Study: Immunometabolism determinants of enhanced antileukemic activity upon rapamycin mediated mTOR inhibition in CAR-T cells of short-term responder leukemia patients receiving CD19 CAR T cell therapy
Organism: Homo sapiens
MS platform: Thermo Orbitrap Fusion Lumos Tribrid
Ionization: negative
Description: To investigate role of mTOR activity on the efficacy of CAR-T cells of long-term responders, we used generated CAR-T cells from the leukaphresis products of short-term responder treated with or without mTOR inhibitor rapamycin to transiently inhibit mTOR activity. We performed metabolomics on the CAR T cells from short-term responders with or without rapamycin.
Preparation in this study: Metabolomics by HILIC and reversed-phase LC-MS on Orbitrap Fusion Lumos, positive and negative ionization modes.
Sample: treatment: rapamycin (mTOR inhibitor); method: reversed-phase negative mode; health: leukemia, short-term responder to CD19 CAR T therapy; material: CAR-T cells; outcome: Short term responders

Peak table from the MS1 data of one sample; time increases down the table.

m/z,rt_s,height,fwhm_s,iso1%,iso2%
277.1443,825,4.3e5,5,-,-
503.0334,825,4.0e5,48,-,-
605.0246,825,2.4e5,5,-,-
517.0486,825,2.3e5,14,-,-
521.0238,826,5.0e5,54,-,-
282.0981,826,4.9e5,3,-,-
543.0462,826,4.4e5,54,-,-
515.0514,826,4.3e5,60,-,-
609.0379,826,2.4e5,14,-,-
513.0555,826,2.3e5,29,-,-
531.0267,826,6.3e5,49,-,-
549.0172,826,6.1e5,53,-,-
527.0144,826,5.8e5,63,-,-
540.9925,826,2.2e5,4,-,-
501.0176,827,5.1e5,68,-,-
315.2543,827,3.4e5,5,-,-
492.9926,827,3.4e5,77,-,-
450.9830,827,2.9e5,48,-,-
497.0048,827,5.7e5,58,-,-
549.0371,827,4.3e5,62,-,-
436.9864,827,3.4e5,60,-,-
438.9829,827,2.5e5,20,-,-
591.0478,827,2.5e5,20,-,-
635.0534,827,1.8e5,6,-,-
469.0111,828,6.7e5,63,-,-
491.0333,828,5.5e5,59,-,-
523.0209,828,4.5e5,62,-,-
283.1913,828,4.0e5,6,-,-
525.0364,828,4.0e5,55,-,-
589.0306,828,3.9e5,61,-,-
603.0473,828,2.7e5,22,-,-
530.9890,828,2.3e5,15,-,-
206.9883,828,2.0e5,11,-,-
529.0109,829,5.8e5,47,-,-
422.9897,829,3.6e5,63,-,-
575.0529,829,2.6e5,56,-,-
176.9979,829,1.9e5,7,-,-
208.9843,829,1.8e5,4,-,-
509.0238,829,5.8e5,67,-,-
505.0306,829,4.8e5,51,-,-
506.9889,829,3.2e5,48,-,-
538.9953,829,3.1e5,51,-,-
557.0429,829,2.5e5,44,-,-
625.0500,829,2.2e5,7,-,-
194.9243,829,2.1e5,21,-,-
258.9812,829,2.0e5,8,-,-
475.0016,830,5.0e5,62,-,-
454.9955,830,4.5e5,62,-,-
515.0330,830,4.1e5,48,-,-
275.1651,830,3.6e5,3,-,-
536.9985,830,2.8e5,51,-,-
507.0456,830,2.6e5,43,-,-
597.0560,830,2.5e5,7,-,-
477.0549,830,2.2e5,8,-,-
545.0621,830,2.1e5,7,-,-
459.0085,830,6.6e5,67,-,-
513.0359,830,5.2e5,57,-,-
561.0173,830,4.3e5,60,-,-
535.0013,830,4.1e5,51,-,-
575.0339,830,3.4e5,76,-,-
545.0428,830,3.4e5,53,-,-
524.9987,830,3.4e5,71,-,-
531.0463,830,3.4e5,61,-,-
675.0458,830,3.0e5,5,-,-
527.0518,830,2.9e5,42,-,-
390.9829,830,2.9e5,55,-,-
621.0377,830,2.4e5,19,-,-
243.1602,830,2.0e5,10,-,-
613.0116,830,1.8e5,3,-,-
662.3319,832,3.9e5,4,-,-
462.9829,832,2.3e5,14,-,-
529.0671,832,2.3e5,28,-,-
482.9889,833,3.9e5,47,-,-
591.0273,833,3.3e5,61,-,-
535.0396,833,2.9e5,42,-,-
459.0460,833,2.3e5,12,-,-
605.0050,833,2.0e5,3,-,-
491.0523,833,2.0e5,3,-,-
145.0506,833,1.8e5,6,-,-
502.9952,833,4.3e5,49,-,-
526.9952,833,3.3e5,64,-,-
537.0374,833,3.0e5,88,-,-
494.9890,833,2.6e5,46,-,-
557.0048,834,3.4e5,73,-,-
562.9948,834,2.5e5,38,-,-
517.0109,834,5.8e5,57,-,-
507.0079,834,5.7e5,62,-,-
489.0174,834,5.6e5,52,-,-
559.0205,834,5.1e5,63,-,-
291.1603,834,4.3e5,4,-,-
607.0212,834,3.4e5,69,-,-
547.0581,834,3.2e5,79,-,-
571.0013,834,3.0e5,67,-,-
605.0244,834,2.6e5,14,-,-
402.9831,834,2.1e5,25,-,-
415.0383,834,1.9e5,4,-,-
543.0272,835,4.5e5,62,-,-
315.2542,835,2.8e5,3,-,-
587.0342,835,2.3e5,36,-,-
205.0092,835,2.2e5,9,-,-
528.9920,835,2.1e5,6,-,-
157.0506,836,1.8e5,3,-,-
599.0344,837,3.3e5,65,-,-
584.9975,837,2.0e5,5,-,-
259.1186,837,1.9e5,19,-,-
541.0303,837,4.7e5,58,-,-
563.0528,837,2.8e5,40,-,-
591.0476,837,2.0e5,8,-,-
445.0483,837,1.9e5,2,-,-
206.9884,837,1.8e5,3,-,-
325.2386,838,3.8e5,7,-,-
553.0304,838,3.5e5,59,-,-
613.0504,838,2.2e5,5,-,-
557.0620,838,2.1e5,11,-,-
265.0101,838,1.8e5,7,-,-
331.9291,838,3.0e5,4,-,-
649.0309,838,2.7e5,13,-,-
585.0372,838,2.3e5,30,-,-
603.0081,839,3.0e5,55,-,-
333.9262,839,2.9e5,3,-,-
645.0362,839,2.7e5,7,-,-
611.0135,839,2.2e5,4,-,-
593.0045,839,1.8e5,10,-,-
539.0147,840,4.6e5,64,-,-
613.0297,840,3.1e5,26,-,-
516.9923,840,2.5e5,82,-,-
569.0040,840,2.2e5,27,-,-
569.0433,840,1.9e5,14,-,-
487.0016,841,5.2e5,65,-,-
747.5659,841,4.4e5,80,-,-
581.0235,841,4.2e5,45,-,-
559.0015,841,2.9e5,71,-,-
277.1443,841,2.9e5,3,-,-
595.0400,841,2.7e5,20,-,-
623.0337,841,2.6e5,19,-,-
560.9979,841,2.3e5,54,-,-
484.9859,841,2.0e5,6,-,-
151.0708,841,2.2e5,43,-,-
306.9824,841,2.1e5,21,-,-
593.0240,842,3.4e5,61,-,-
427.0393,842,2.0e5,3,-,-
271.2277,842,5.8e5,10,-,-
283.1913,842,3.5e5,7,-,-
555.0460,842,2.4e5,36,-,-
518.9890,842,2.4e5,44,-,-
426.9830,842,2.3e5,45,-,-
564.9912,842,2.2e5,4,-,-
627.0078,842,2.0e5,8,-,-
679.0565,842,1.9e5,4,-,-
573.0369,843,3.2e5,57,-,-
540.9919,843,2.6e5,46,-,-
725.0425,843,2.3e5,10,-,-
547.0013,843,4.3e5,41,-,-
711.0269,843,2.8e5,11,-,-
609.0173,843,2.7e5,28,-,-
625.0300,843,2.5e5,6,-,-
621.0374,843,2.5e5,13,-,-
699.0273,843,2.4e5,8,-,-
176.9978,843,1.7e5,4,-,-
568.2656,844,4.0e5,3,-,-
292.9856,844,2.1e5,4,-,-
671.0350,844,1.9e5,11,-,-
331.0195,844,1.7e5,4,-,-
563.0331,845,4.1e5,60,-,-
551.0144,845,3.7e5,68,-,-
641.0239,845,2.7e5,11,-,-
571.0205,845,4.0e5,48,-,-
599.0139,845,3.5e5,50,-,-
299.2229,845,3.0e5,5,-,-
567.0073,846,4.0e5,48,-,-
579.0075,846,3.6e5,50,-,-
118.9269,846,3.4e5,77,-,-
565.0306,846,3.2e5,72,-,-
635.0149,846,3.0e5,24,-,-
609.0377,846,2.9e5,4,-,-
611.0136,846,2.8e5,22,-,-
697.0476,846,2.8e5,30,-,-
508.9853,846,2.2e5,9,-,-
577.0492,846,2.2e5,15,-,-
229.0093,846,2.1e5,7,-,-
605.0435,846,2.0e5,8,-,-
621.0173,846,2.0e5,5,-,-
497.0608,846,1.8e5,5,-,-
131.0350,846,1.7e5,4,-,-
715.0385,847,2.0e5,7,-,-
579.0645,847,1.9e5,4,-,-
520.9853,847,1.9e5,10,-,-
675.0463,847,3.2e5,35,-,-
647.0149,847,2.9e5,21,-,-
631.0202,848,2.5e5,23,-,-
504.9921,848,3.2e5,58,-,-
631.0412,848,2.6e5,9,-,-
245.1030,848,2.0e5,7,-,-
257.0030,849,2.0e5,7,-,-
617.0040,851,2.3e5,6,-,-
484.9856,851,2.3e5,12,-,-
757.0465,851,2.0e5,8,-,-
613.0503,851,1.9e5,4,-,-
383.2802,851,4.9e5,7,-,-
645.0360,851,2.3e5,4,-,-
269.2121,852,2.4e5,18,-,-
595.0011,852,2.2e5,25,-,-
657.0562,852,1.8e5,9,-,-
593.0047,852,2.1e5,10,-,-
497.0422,852,1.9e5,2,-,-
331.0196,853,1.7e5,6,-,-
603.0274,854,2.9e5,23,-,-
290.9381,854,2.8e5,3,-,-
669.0171,854,2.2e5,19,-,-
584.9975,854,2.2e5,17,-,-
552.9916,854,2.0e5,17,-,-
194.9883,854,1.9e5,4,-,-
364.9858,854,1.8e5,11,-,-
589.0111,854,3.0e5,54,-,-
595.0402,854,2.4e5,28,-,-
564.9912,855,2.1e5,5,-,-
548.9984,855,2.6e5,59,-,-
605.0248,855,2.2e5,13,-,-
171.0663,855,1.9e5,3,-,-
223.0284,856,5.1e5,12,-,-
242.9865,856,4.9e5,71,-,-
665.0423,856,3.0e5,39,-,-
683.0326,856,2.8e5,40,-,-
605.0044,856,2.6e5,60,-,-
528.9918,856,2.3e5,26,-,-
496.9858,856,1.7e5,8,-,-
597.0556,856,2.7e5,64,-,-
671.0341,856,2.5e5,4,-,-
635.0145,856,2.1e5,9,-,-
299.1499,856,1.5e5,6,-,-
355.2854,857,3.0e5,8,-,-
216.8537,857,2.5e5,117,-,-
641.0237,858,2.5e5,12,-,-
649.0317,858,2.4e5,9,-,-
400.9871,859,1.9e5,16,-,-
609.0375,859,2.1e5,19,-,-
627.0275,859,2.0e5,3,-,-
595.0012,859,1.8e5,4,-,-
802.5601,860,6.2e5,90,-,-
854.5905,860,5.1e5,76,-,-
118.9267,860,3.6e5,5,-,-
749.5800,860,2.6e5,39,-,-
631.0407,860,2.4e5,6,-,-
621.0375,860,2.2e5,23,-,-
778.5564,860,2.2e5,39,-,-
508.9853,860,2.1e5,9,-,-
748.5689,860,1.9e5,19,-,-
878.5915,860,1.9e5,4,-,-
745.5560,860,1.8e5,4,-,-
502.2941,861,4.8e5,4,-,-
581.0047,861,2.6e5,51,-,-
647.0514,861,2.2e5,16,-,-
711.0273,861,2.1e5,16,-,-
258.9812,861,2.0e5,6,-,-
484.9859,861,1.8e5,8,-,-
506.9891,861,1.8e5,5,-,-
190.9285,862,5.4e5,64,-,-
371.2802,862,4.2e5,8,-,-
528.2730,862,3.9e5,3,-,-
621.0173,862,2.3e5,10,-,-
715.0385,862,2.1e5,11,-,-
329.1608,862,1.6e5,5,-,-
623.0142,863,2.5e5,10,-,-
537.4891,863,1.7e5,3,-,-
343.1401,864,2.3e5,69,-,-
587.0345,864,2.3e5,10,-,-
353.2698,865,3.3e5,15,-,-
588.3309,865,3.1e5,5,-,-
912.5472,865,1.9e5,3,-,-
187.0976,865,1.6e5,6,-,-
609.0175,865,2.7e5,43,-,-
637.0107,865,2.6e5,41,-,-
627.0279,866,2.4e5,11,-,-
333.1556,866,1.7e5,6,-,-
178.9933,866,1.7e5,4,-,-
391.1974,866,1.6e5,6,-,-
803.5637,866,3.0e5,84,-,-
832.5989,866,2.1e5,46,-,-
271.1187,866,2.0e5,9,-,-
441.0363,866,2.0e5,9,-,-
482.9892,866,1.9e5,18,-,-
192.9894,866,1.8e5,7,-,-
241.1082,866,1.6e5,4,-,-
423.0272,866,1.5e5,5,-,-
805.5792,867,5.1e5,78,-,-
541.0500,867,1.9e5,6,-,-
173.0819,867,1.8e5,12,-,-
412.9867,867,1.7e5,9,-,-
306.9826,867,1.5e5,5,-,-
341.2698,867,4.8e5,6,-,-
625.0501,868,2.0e5,9,-,-
707.0516,868,1.7e5,9,-,-
328.9858,868,1.5e5,4,-,-
521.0431,869,2.1e5,2,-,-
639.0277,869,2.0e5,11,-,-
583.0205,869,1.5e5,4,-,-
569.0042,869,1.8e5,10,-,-
311.2230,870,2.2e5,5,-,-
631.0203,870,1.6e5,5,-,-
777.5482,870,3.9e5,85,-,-
856.6054,870,3.4e5,88,-,-
750.5323,870,2.8e5,71,-,-
855.5945,870,2.5e5,55,-,-
148.9188,870,2.0e5,59,-,-
852.5744,871,3.5e5,84,-,-
171.0663,871,1.8e5,4,-,-
641.0241,871,1.7e5,5,-,-
411.3120,871,2.8e5,10,-,-
416.3386,871,2.3e5,2,-,-
553.0307,871,2.2e5,13,-,-
391.1973,871,1.6e5,7,-,-
528.9922,871,1.6e5,8,-,-
448.9864,871,1.6e5,9,-,-
653.0431,871,1.5e5,7,-,-
388.9860,871,1.5e5,5,-,-
173.9262,872,3.8e5,53,-,-
129.9363,872,3.1e5,54,-,-
502.2942,872,2.0e5,4,-,-
531.0467,872,1.6e5,3,-,-
146.9386,873,3.4e5,68,-,-
613.0115,873,2.1e5,11,-,-
315.2543,873,1.9e5,2,-,-
102.9335,873,1.8e5,27,-,-
269.2121,873,1.5e5,3,-,-
373.1868,873,1.5e5,3,-,-
241.1082,873,1.5e5,5,-,-
118.9268,873,3.6e5,11,-,-
697.0474,873,1.9e5,5,-,-
257.1030,873,1.7e5,6,-,-
669.0175,873,1.7e5,28,-,-
221.0040,873,1.6e5,6,-,-
192.9288,874,6.5e5,124,-,-
165.0409,874,5.0e5,5,-,-
146.9233,874,4.8e5,98,-,-
328.9860,874,1.6e5,4,-,-
470.9888,874,1.5e5,5,-,-
579.0079,875,2.2e5,15,-,-
173.0030,876,1.4e5,3,-,-
412.9868,876,1.5e5,12,-,-
192.9894,876,1.4e5,3,-,-
369.3009,877,2.5e5,9,-,-
194.9058,877,2.0e5,38,-,-
421.0297,877,1.8e5,11,-,-
243.0059,877,1.8e5,3,-,-
260.9162,877,1.8e5,15,-,-
800.5450,877,1.6e5,14,-,-
118.9261,877,3.5e5,4,-,-
266.1512,877,2.0e5,35,-,-
605.0256,877,1.9e5,4,-,-
613.0304,877,1.9e5,3,-,-
609.0380,877,1.6e5,4,-,-
575.0346,877,1.5e5,2,-,-
402.9839,878,1.5e5,6,-,-
194.9243,878,3.1e5,72,-,-
271.1186,878,1.8e5,8,-,-
155.0714,878,1.5e5,6,-,-
495.0457,878,1.5e5,7,-,-
208.9843,878,1.5e5,5,-,-
299.2593,879,4.8e5,8,-,-
171.0074,879,1.7e5,6,-,-
625.0501,879,1.7e5,4,-,-
455.0341,879,1.6e5,4,-,-
381.3011,879,1.5e5,2,-,-
423.0274,879,1.5e5,4,-,-
223.0198,880,1.6e5,7,-,-
367.2853,881,5.2e5,7,29,-
697.0474,881,1.8e5,6,-,-
715.0382,881,1.8e5,4,-,-
389.0228,882,1.7e5,14,-,-
613.0307,882,1.7e5,2,-,-
311.2230,882,2.1e5,5,-,-
285.1260,883,3.0e5,20,-,-
711.0274,883,2.6e5,11,-,-
315.1451,883,1.8e5,17,-,-
355.2855,883,2.7e5,17,-,-
317.1608,883,2.3e5,58,-,-
299.1500,883,1.7e5,6,-,-
850.5601,884,4.9e5,64,-,-
639.0285,884,2.2e5,3,-,-
725.0428,884,1.8e5,5,-,-
269.2121,884,1.6e5,11,-,-
315.2543,884,2.0e5,3,-,-
402.9843,884,1.6e5,4,-,-
216.9895,884,1.5e5,10,-,-
297.2437,885,3.9e5,9,-,-
743.0337,885,2.0e5,8,-,-
388.9861,885,2.0e5,8,-,-
573.0372,885,1.9e5,3,-,-
433.0299,885,1.8e5,28,-,-
525.0558,885,1.6e5,8,-,-
800.5446,885,1.6e5,6,-,-
313.2387,886,4.5e5,6,-,-
118.9267,886,3.5e5,3,-,-
744.5551,886,2.8e5,70,-,-
613.0114,886,2.1e5,6,-,-
528.3097,886,1.7e5,2,-,-
155.0714,886,1.7e5,12,-,-
571.0016,886,1.4e5,4,-,-
560.9984,886,1.6e5,12,-,-
423.0274,886,1.5e5,10,-,-
